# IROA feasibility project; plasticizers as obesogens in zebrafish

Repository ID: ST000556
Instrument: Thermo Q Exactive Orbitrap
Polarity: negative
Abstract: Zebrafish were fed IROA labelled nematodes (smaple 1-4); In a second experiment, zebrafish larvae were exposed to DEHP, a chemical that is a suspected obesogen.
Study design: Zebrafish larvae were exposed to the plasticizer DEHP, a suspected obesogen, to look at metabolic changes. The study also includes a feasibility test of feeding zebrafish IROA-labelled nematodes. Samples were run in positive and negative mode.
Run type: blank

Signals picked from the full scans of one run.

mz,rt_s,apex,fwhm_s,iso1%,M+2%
330.923,77,5.9e3,6,-,-
97.004,78,9.6e3,7,-,-
100.988,78,3.9e4,9,-,-
304.914,78,1.6e4,2,-,-
258.915,78,9.5e3,1,-,-
148.025,78,2.3e4,10,-,-
178.977,78,1.0e4,3,-,-
94.980,78,5.8e3,5,-,-
152.978,78,2.0e4,2,-,-
231.978,78,9.6e3,1,-,-
99.019,80,1.2e4,3,-,-
88.901,80,4.1e4,3,-,-
211.981,80,1.0e4,4,-,-
85.007,80,5.6e3,2,-,-
440.885,80,9.7e3,7,-,-
302.899,81,1.1e4,2,-,-
231.931,81,6.0e3,1,-,-
197.940,81,5.9e3,6,-,-
73.996,81,6.1e3,15,-,-
138.031,81,6.1e3,5,-,-
298.916,81,9.9e3,5,-,-
189.999,81,9.9e3,2,-,-
172.970,82,1.4e4,3,-,-
308.915,82,5.8e3,6,-,-
120.002,83,5.9e3,18,-,-
136.932,83,5.5e3,6,-,-
170.941,83,1.4e4,7,-,-
198.894,83,1.2e4,2,-,-
115.015,83,9.2e3,7,-,-
216.939,83,6.5e3,10,-,-
536.898,83,5.8e3,6,-,-
94.980,84,9.6e3,3,-,-
256.955,84,1.6e4,2,-,-
82.971,84,1.3e4,4,-,-
88.901,84,3.3e4,3,-,-
102.948,84,1.1e4,2,-,-
238.878,84,1.3e4,3,-,-
157.978,84,5.7e3,6,-,-
352.931,84,5.4e3,5,-,-
86.007,85,5.7e3,5,-,-
